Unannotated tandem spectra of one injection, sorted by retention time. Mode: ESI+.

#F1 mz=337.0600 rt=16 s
[
#1 96.9217  1000
#2 337.0610  868
#3 80.9479  541
#4 82.9449  431
#5 204.0244  254
#6 140.0683  210
#7 162.0500  170
#8 90.9766  149
#9 279.0554  147
#10 132.0032  147
#11 164.9303  121
#12 280.0907  116
#13 203.0770  114
#14 221.0183  105
#15 135.0029  93
#16 160.0343  81
#17 175.0454  78
#18 104.1069  72
]

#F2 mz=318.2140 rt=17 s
[
#1 144.1019  1000
#2 80.9479  529
#3 203.0526  410
#4 175.1189  268
#5 135.0029  177
#6 140.0682  126
#7 138.9065  87
#8 145.1054  85
#9 82.9449  80
#10 134.0188  76
#11 191.0402  67
#12 164.9300  55
#13 114.8931  34
]

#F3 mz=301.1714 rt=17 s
[
#1 140.0683  1000
#2 96.9217  902
#3 80.9479  821
#4 112.8957  790
#5 114.8930  469
#6 184.0945  461
#7 98.9189  430
#8 125.0210  312
#9 186.9120  299
#10 182.0786  227
#11 176.0657  221
#12 244.8701  192
#13 82.9450  153
#14 143.0316  147
#15 176.0083  143
#16 135.0029  142
#17 166.0838  123
#18 180.9045  120
]

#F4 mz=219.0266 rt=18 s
[
#1 144.1020  1000
#2 162.0500  687
#3 82.9449  650
#4 85.0284  266
#5 90.9766  240
#6 177.0611  105
#7 145.1055  87
#8 80.9479  81
#9 160.0342  68
#10 159.0503  67
#11 203.0540  64
#12 172.9526  62
#13 219.0263  37
#14 159.0651  36
#15 98.9187  31
]

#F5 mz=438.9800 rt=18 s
[
#1 403.0074  1000
#2 381.0241  146
#3 404.0106  112
#4 80.9479  77
#5 199.9905  48
#6 135.0029  43
#7 62.9821  37
#8 96.9218  34
]

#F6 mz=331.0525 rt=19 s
[
#1 331.0529  1000
#2 287.0542  155
#3 243.0650  126
#4 225.0545  101
#5 164.9305  64
#6 305.0648  60
#7 269.0440  53
#8 56.9652  48
#9 199.0755  42
#10 261.0758  27
#11 288.0579  26
#12 211.0694  23
#13 82.9450  21
#14 288.1545  20
#15 181.0670  19
#16 226.0614  16
#17 125.1088  15
#18 172.0304  14
]

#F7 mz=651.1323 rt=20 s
[
#1 315.0789  1000
#2 359.0434  519
#3 316.0824  126
#4 269.0477  68
#5 360.0465  65
#6 287.0581  33
]

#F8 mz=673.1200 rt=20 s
[
#1 337.0613  1000
#2 315.0788  604
#3 381.0253  403
#4 338.0648  126
#5 204.0242  79
#6 316.0822  78
#7 199.9904  68
#8 382.0285  46
#9 279.0554  44
#10 673.1161  43
#11 359.0433  39
#12 203.0757  37
#13 247.0661  33
]

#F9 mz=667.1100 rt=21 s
[
#1 375.0149  1000
#2 315.0789  553
#3 331.0530  163
#4 376.0186  138
#5 316.0817  60
#6 377.0179  54
#7 353.0408  41
]

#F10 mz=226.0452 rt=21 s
[
#1 226.0450  1000
#2 114.0663  338
#3 84.0809  102
#4 169.1335  90
#5 100.0756  89
#6 104.9922  63
#7 90.9766  53
#8 209.0538  47
#9 209.1310  30
#10 212.0178  13
#11 203.0127  13
#12 169.0629  11
#13 70.0658  11
]

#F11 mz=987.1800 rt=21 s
[
#1 315.0788  1000
#2 359.0496  316
#3 337.0676  224
#4 112.8967  71
#5 140.8254  59
#6 257.0790  57
#7 338.3107  56
#8 449.4973  54
#9 141.1631  52
#10 147.9621  48
#11 208.2559  45
#12 80.1053  37
]

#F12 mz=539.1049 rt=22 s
[
#1 359.0431  1000
#2 176.0661  156
#3 269.0474  150
#4 360.0464  104
#5 199.9912  83
#6 203.0555  72
#7 287.0620  66
#8 337.0673  53
]

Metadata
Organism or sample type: Homo sapiens
Mass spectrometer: Q Exactive
Preparation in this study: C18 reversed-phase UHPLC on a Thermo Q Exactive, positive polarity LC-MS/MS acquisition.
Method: C18 RP-UHPLC, positive mode, Q Exactive
Material: blood plasma
Title: ONR HumanStudy
Keywords: Sleep
